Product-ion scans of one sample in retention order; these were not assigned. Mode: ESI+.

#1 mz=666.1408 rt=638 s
strong (>30%): 447.295 505.337 621.419 389.254 563.379 438.291 467.313 409.270 496.332 117.096 380.249 525.353 175.137 663.120 496.836 467.814 438.795
medium (5-30%): 313.201

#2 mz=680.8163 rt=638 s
strong (>30%): 447.294 433.279 621.421 117.096 665.446 505.335 489.324 460.306 607.403 431.284 389.254 409.270 563.378 491.321 438.290 402.262 175.138 467.312

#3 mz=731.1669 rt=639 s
strong (>30%): 731.167
weak (<5%): 447.295 505.338 563.378 446.289 679.465 438.292 475.310 117.096 405.249 504.329 388.246 409.271 417.267 621.421 389.254 175.137 496.333

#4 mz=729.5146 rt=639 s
strong (>30%): 726.495 726.161 117.096 447.296 505.338 175.138 726.828 679.464 621.420 563.380 446.289 389.253 475.310 417.267 504.329 695.456 463.290 467.310

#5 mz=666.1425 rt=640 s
strong (>30%): 447.296 621.423 505.338 563.380 389.254 438.293 409.272 467.313 496.333 380.251 117.097 175.138 467.815 525.355 438.793 496.835 409.773
medium (5-30%): 622.425

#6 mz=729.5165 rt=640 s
strong (>30%): 726.492 447.296 505.337 117.096 726.163 475.311 563.378 175.138 389.257 679.467 446.289 621.420 438.294 504.332 405.249 417.268 463.292 467.312

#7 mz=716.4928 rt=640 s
strong (>30%): 716.493
weak (<5%): 482.318 117.096 438.292 447.297 453.298 424.277 679.467 540.359 709.476 505.338 467.312 389.255 511.341 621.421 419.267 563.379 409.271

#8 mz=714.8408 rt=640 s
strong (>30%): 711.823 711.487 712.156 117.097 712.492 447.295 679.464 709.478 438.293 563.383 453.298 175.138
medium (5-30%): 667.463 419.264 667.792 651.433 477.307 621.424

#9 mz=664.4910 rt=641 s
strong (>30%): 447.296 505.339 563.380 409.271 621.422 467.312 389.255 438.293 380.250 496.334 117.096 525.356 409.773 175.137 351.229 438.795 467.814
medium (5-30%): 313.203

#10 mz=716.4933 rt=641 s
strong (>30%): 716.494
weak (<5%): 679.464 447.298 117.096 482.317 621.424 424.278 438.292 505.336 511.340 453.298 409.271 709.476 395.256 389.254 467.314 419.265 540.362

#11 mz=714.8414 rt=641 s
strong (>30%): 711.818 711.488 447.296 712.157 679.465 709.475 117.096 424.278 621.422 409.272 511.339 467.313 505.337 438.293 453.298 651.431 389.256 667.795

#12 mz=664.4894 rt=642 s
strong (>30%): 447.296 438.293 621.423 389.255 505.338 409.271 563.380 467.314 496.333 380.251 117.096 525.354 175.138 467.816 438.793 313.203 496.836
medium (5-30%): 371.245

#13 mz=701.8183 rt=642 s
strong (>30%): 701.818
medium (5-30%): 682.470 682.135 682.803
weak (<5%): 505.336 460.307 447.295 679.461 431.284 117.097 665.448 467.313 175.138 389.254 698.147 409.273 621.424 563.381

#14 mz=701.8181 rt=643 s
strong (>30%): 701.818
medium (5-30%): 682.469 682.137
weak (<5%): 489.328 447.294 409.270 679.464 438.292 431.285 460.308 621.423 389.255 433.280 402.264 117.096 467.315 563.383 505.339

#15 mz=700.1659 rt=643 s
strong (>30%): 697.147 696.811 697.481 697.815
medium (5-30%): 682.469 117.096 447.296 682.136 431.283 460.305 505.337 698.150 665.449 438.292 621.422 489.324 433.281 402.265

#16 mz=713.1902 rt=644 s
strong (>30%): 424.276 447.296 482.317 438.291 511.341 409.272 679.468 709.475 117.096 389.255 505.340 467.313 563.379 395.256 419.267 711.486 477.306 453.298

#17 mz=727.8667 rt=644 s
strong (>30%): 701.818 702.151 725.492 446.290 117.096 447.297 701.485 563.380 504.332 679.462 475.309 726.160 409.272 505.336 725.824 621.423 467.312 175.138

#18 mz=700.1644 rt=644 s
strong (>30%): 697.146 696.811 697.479 117.096 697.816 431.283 679.462 467.311 505.336 447.295 621.420 665.448 563.381 389.254
medium (5-30%): 433.282 489.325 175.137 460.306

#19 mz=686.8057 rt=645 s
strong (>30%): 686.806
medium (5-30%): 667.459 667.793 683.139 668.128 683.470 679.461 621.419 438.292 467.312 389.253 409.270 505.338 447.296 563.379 380.251 496.337 683.811

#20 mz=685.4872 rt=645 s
strong (>30%): 682.468 682.803 682.134
medium (5-30%): 683.138 667.458 683.471 682.205 667.795 682.706 679.463 681.956
weak (<5%): 668.128 447.296 438.292

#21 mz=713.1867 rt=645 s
strong (>30%): 482.317 453.296 117.096 424.276 679.463 447.296 511.338 563.380 467.312 505.336 175.138 409.270 419.264 438.291 709.472 389.255 621.420 651.431

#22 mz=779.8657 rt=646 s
strong (>30%): 779.867
weak (<5%): 117.095 737.502 438.293 679.466 621.418 505.335 99.086 496.332 447.293 461.296 175.139 519.336 467.315 403.253 233.179 731.171 432.273

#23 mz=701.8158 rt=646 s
strong (>30%): 701.816
weak (<5%): 489.323 447.294 409.270 460.304 679.462 433.279 117.096 402.263 438.292 467.310 621.421 431.281 505.337 389.254 665.447 563.378 491.320

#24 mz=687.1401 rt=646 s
strong (>30%): 687.140
medium (5-30%): 667.457 667.793 447.295 409.269 679.463 438.291 505.336 621.420 496.333 467.312 389.254 563.379
weak (<5%): 668.128 525.353 467.814 380.249 117.096

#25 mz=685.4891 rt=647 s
strong (>30%): 682.467 682.803 682.134
medium (5-30%): 683.138 682.200 505.336 447.294 679.464 438.291 683.469 621.419 496.333 409.271 389.254 467.313 667.794 667.458 681.956

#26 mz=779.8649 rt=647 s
strong (>30%): 779.865
weak (<5%): 117.096 447.292 737.504 432.274 461.292 679.462 496.334 175.137 389.253 99.086 548.356 621.420 409.269 490.318 519.332 577.372 725.469

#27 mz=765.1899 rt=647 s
strong (>30%): 765.191
weak (<5%): 468.301 117.095 175.138 497.324 439.282 447.297 737.504 526.345 679.462 739.486 584.389 563.380 505.338 438.292 555.367 409.269 410.258

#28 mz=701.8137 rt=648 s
strong (>30%): 701.814
weak (<5%): 460.303 447.294 431.280 489.321 621.419 117.096 563.378 679.462 467.310 402.262 505.337 438.289 665.445 433.280 409.270 547.367 389.255

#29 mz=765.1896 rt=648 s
strong (>30%): 765.188
weak (<5%): 117.095 468.305 526.340 439.280 497.326 438.290 621.420 679.463 496.330 737.500 233.178 467.310 409.269 447.293 505.336 482.314 380.249

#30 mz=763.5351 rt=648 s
strong (>30%): 760.515 760.183 760.852 117.096 175.137 410.258 505.336 447.293 467.315 759.845 737.508 99.085 468.302
medium (5-30%): 409.268 679.464 439.279 438.291 497.321

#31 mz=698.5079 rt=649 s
strong (>30%): 696.714 447.295 402.262 431.280 117.096 467.311 696.962 679.458 460.303 665.445 489.323 696.462 409.269 438.290 621.418 505.335 389.252 563.376

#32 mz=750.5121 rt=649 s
strong (>30%): 750.513
weak (<5%): 117.096 504.332 475.309 175.136 730.828 496.332 447.294 99.086 446.288 679.462 157.126 701.819 389.253 417.268 701.479 737.498 621.418

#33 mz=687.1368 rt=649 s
strong (>30%): 687.136
medium (5-30%): 447.293 679.458 438.288 467.309 409.267 505.334 563.375 496.330 621.417 389.252 380.247
weak (<5%): 117.095 525.351 438.790 554.371 467.813 496.831

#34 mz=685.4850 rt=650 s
strong (>30%): 682.461 447.293 679.459 621.416 505.334 467.308 389.252 563.376 438.289 409.268 682.798 682.129 117.095 525.353 380.246 496.331 175.136 438.792

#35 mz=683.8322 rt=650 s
strong (>30%): 447.292 679.458 505.335 438.289 621.417 409.268 389.252 563.375 682.130 467.309 496.330 380.247 525.352 175.136 467.813 117.095 438.791 313.201

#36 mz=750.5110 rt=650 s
strong (>30%): 750.509
weak (<5%): 117.095 475.308 447.292 175.137 438.289 505.335 679.458 563.374 737.501 446.286 389.251 496.331 388.244 409.269 504.328 405.246 621.417

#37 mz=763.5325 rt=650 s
strong (>30%): 175.136 117.096 447.293 760.180 389.253 760.512 621.416 679.462 497.322 737.501 439.279 410.259 438.285 468.295 409.268 526.341 555.361 505.336

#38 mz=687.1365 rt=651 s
strong (>30%): 687.137
medium (5-30%): 447.292 679.458 438.289 467.310 505.334 389.251 621.417 496.331 409.268 563.375
weak (<5%): 380.249 117.095 525.351 467.810 438.790 175.137 409.770

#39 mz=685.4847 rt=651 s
strong (>30%): 447.293 679.459 621.417 505.334 563.375 438.289 467.309 409.269 389.251 117.096 496.330 380.248 682.461 525.351 175.137 467.812 233.178 496.832

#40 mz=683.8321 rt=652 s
strong (>30%): 679.458 447.294 467.309 438.288 409.268 505.334 621.415 389.252 496.331 563.377 117.095 525.351 380.246 467.811 175.137 438.791 351.227 680.463

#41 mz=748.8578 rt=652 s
strong (>30%): 745.837 745.505 117.096 446.287 746.172 679.453 475.307 447.292 533.348 737.503 389.251 409.269 505.335 504.325 175.136 417.264 563.377 438.289

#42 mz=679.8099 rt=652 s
strong (>30%): 447.293 505.333 117.095 621.417 563.375 438.288 389.251 467.311 409.269 380.247 496.330 175.137 525.353 233.178 467.811
medium (5-30%): 157.107 351.226 157.126

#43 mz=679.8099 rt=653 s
strong (>30%): 447.294 505.335 389.252 563.377 438.289 467.311 621.418 117.096 409.268 175.136 380.249 525.354 496.331 438.793 233.176
medium (5-30%): 313.201 371.241 351.228

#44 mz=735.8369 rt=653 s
strong (>30%): 735.836
weak (<5%): 467.310 453.295 424.275 482.315 117.096 621.418 496.333 511.336 679.457 447.291 409.266 419.263 438.290 395.253 505.336 563.377 389.251

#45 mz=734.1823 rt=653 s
strong (>30%): 731.163 730.830 731.499 731.832 687.138 117.095
medium (5-30%): 447.293 686.805 175.137 424.273 505.333 511.338 389.252 477.309 482.313 438.287 540.360 563.378

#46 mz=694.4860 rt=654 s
strong (>30%): 692.221 692.468 117.095 447.295 175.137 431.281 505.330 438.290 692.718 389.250 621.417 692.964 691.967 491.320 563.378 467.310 489.323 433.276

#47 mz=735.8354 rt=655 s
strong (>30%): 735.836
weak (<5%): 438.289 117.095 482.315 424.275 679.461 447.293 467.311 419.263 540.359 511.335 453.295 409.269 563.374 709.468 175.135 505.335 496.330

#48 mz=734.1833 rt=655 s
strong (>30%): 731.164 730.828 731.500 687.137 424.271 467.312 447.292 505.333 511.337 438.286 453.293 482.315 117.095 679.460 496.328 540.358 419.261 175.138

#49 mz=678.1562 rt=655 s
strong (>30%): 674.950 674.699 438.289 447.293 409.269 467.310 389.251 675.200 505.336 380.247 496.332 563.375 621.418 117.095 675.450 175.137
medium (5-30%): 525.350 467.813

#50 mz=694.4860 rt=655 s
strong (>30%): 692.219 692.464 409.269 117.095 447.291 433.277 438.289 692.718 691.973 679.455 621.422 389.252 505.337 460.302 175.136 157.125
medium (5-30%): 563.374 233.177

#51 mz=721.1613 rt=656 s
strong (>30%): 721.162
medium (5-30%): 701.818 701.480 702.153 718.729
weak (<5%): 467.311 117.095 489.320 679.461 518.345 718.976 431.283 409.271 496.330 389.255 175.137 447.296 460.303

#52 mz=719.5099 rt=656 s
strong (>30%): 716.490 716.155 716.824 717.160
medium (5-30%): 701.813 701.480 717.490 117.095 389.255 505.337 431.281 679.461 447.294 460.303 621.421 489.324 438.293 491.319

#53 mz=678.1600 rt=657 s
strong (>30%): 674.951 674.698 675.202 438.292 447.295 467.312 409.269 389.253 505.335 675.455 496.332 117.095 380.246 563.378
medium (5-30%): 525.354 467.813 621.417 175.136

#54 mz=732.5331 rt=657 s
strong (>30%): 453.297 482.316 424.276 679.461 511.336 447.295 117.095 467.311 395.253 496.335 505.335 389.252 419.264 563.378 409.270 621.419 175.136 438.292

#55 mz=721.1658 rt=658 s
strong (>30%): 721.166
medium (5-30%): 460.306 701.818
weak (<5%): 679.463 701.485 489.325 431.285 447.295 409.269 438.292 467.313 389.256 702.151 505.340 496.334 117.095 718.728 621.423

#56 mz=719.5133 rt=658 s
strong (>30%): 716.493 716.160 716.828 717.162
medium (5-30%): 117.096 679.460 460.307 505.339 447.297 621.422 433.280 438.291 175.138 496.334 518.346 389.255 402.264 467.312

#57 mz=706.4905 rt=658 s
strong (>30%): 706.490 686.806 687.144
medium (5-30%): 687.477 702.821 687.813 438.291 703.483 467.314 679.460 447.296 409.272 389.255 621.421 505.340 563.381 703.150 380.251

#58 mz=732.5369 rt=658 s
strong (>30%): 482.319 409.272 453.296 447.296 438.292 467.312 424.275 511.341 621.421 389.255 117.096 419.265 679.463 496.334 709.473 563.380 505.336 540.360

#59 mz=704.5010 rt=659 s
strong (>30%): 701.818 701.483 702.152 702.487
medium (5-30%): 702.821 686.805 687.142

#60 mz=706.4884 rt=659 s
strong (>30%): 706.490
medium (5-30%): 687.143 686.809 687.474 438.292 447.296 679.463 467.314 409.272 505.337 702.821 496.333 621.422 687.813
weak (<5%): 563.378 389.256 703.483 380.253

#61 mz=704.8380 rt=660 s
strong (>30%): 701.818 702.153 701.484
medium (5-30%): 702.486 686.809 702.822 687.141 679.464 687.477 447.297 438.293 621.422 703.232 467.314 563.379 703.159
weak (<5%): 389.255 525.354

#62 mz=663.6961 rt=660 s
strong (>30%): 663.697
medium (5-30%): 660.446 660.697 660.200 175.137
weak (<5%): 505.336 438.293 475.310 649.435 563.377 490.316 447.291 511.346 388.250 467.309 133.092 439.283 533.353

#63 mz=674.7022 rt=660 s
strong (>30%): 674.705
medium (5-30%): 447.297 505.335 389.254 117.095 175.137 233.179 438.291 621.420 409.269 467.311 380.246 563.380 438.794 99.085 87.050 554.373 496.330

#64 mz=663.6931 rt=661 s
strong (>30%): 663.695
medium (5-30%): 660.439 660.189 89.065 396.244 133.091 660.691 505.327 526.343 540.362
weak (<5%): 117.096 439.280 562.370 591.391 483.311 555.359 482.312 519.343

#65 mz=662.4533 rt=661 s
strong (>30%): 660.193 659.934 660.688 660.443 133.089 447.287 475.305
medium (5-30%): 175.137 117.095 438.290 87.050 467.305 659.696 533.347 577.376 468.303 490.313 511.337

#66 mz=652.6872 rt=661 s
strong (>30%): 652.687
medium (5-30%): 649.185 649.434 649.685 417.267
weak (<5%): 424.273 475.312 511.333 562.379 555.367 504.327 577.374 613.414 396.242 497.320 373.236 446.284 490.816

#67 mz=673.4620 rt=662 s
strong (>30%): 670.452 117.096 669.954 670.210 670.951 621.419 563.381 671.448 157.125 108.091 175.136 233.178 671.200
medium (5-30%): 99.085 447.290 389.248 670.703 505.339

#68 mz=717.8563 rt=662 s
strong (>30%): 438.290 489.325 467.312 460.303 431.282 679.460 447.295 433.281 409.269 402.262 117.095 665.448 389.254 607.405 563.378 621.419 491.321 496.332

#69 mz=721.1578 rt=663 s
strong (>30%): 721.158
weak (<5%): 431.281 438.288 467.308 460.300 489.320 409.267 447.292 518.343 679.455 505.334 496.328 402.258 491.318 117.095 433.277 621.416 389.251

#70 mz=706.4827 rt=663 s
strong (>30%): 706.484
medium (5-30%): 447.293 438.289 467.309 679.457 409.268 496.330 621.417
weak (<5%): 563.375 505.335 687.136 389.250 525.350 686.800 380.248 117.095 467.810 438.789

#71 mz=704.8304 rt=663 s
strong (>30%): 701.811 701.477 702.146 447.291 679.458 438.288 505.332 467.309 409.268 621.417 702.476 563.375 496.330 389.249
medium (5-30%): 525.349 380.246 117.095 687.138

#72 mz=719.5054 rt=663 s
strong (>30%): 438.286 467.309 489.322 117.094 505.333 431.280 447.291 621.417 409.269 518.340 679.456 175.136 563.376 460.300 665.440 433.277 491.317 496.330

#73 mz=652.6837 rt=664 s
strong (>30%): 652.684
medium (5-30%): 649.177 649.422 649.684
weak (<5%): 446.287 453.292 519.333 584.381 388.247 562.362 468.299 504.329 391.229 533.340 467.312 511.334 570.365 526.336

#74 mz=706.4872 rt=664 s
strong (>30%): 706.487
medium (5-30%): 438.290 467.311 447.294 409.269 496.333 679.462 621.420
weak (<5%): 505.336 389.253 563.377 525.354 380.249 438.792 117.096 554.374 467.813 409.771

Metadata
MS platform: impact
Preparation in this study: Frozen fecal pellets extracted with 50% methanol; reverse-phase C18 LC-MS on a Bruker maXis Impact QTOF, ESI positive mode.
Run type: pooled QC
Method: LC-MS C18 positive ESI, maXis Impact
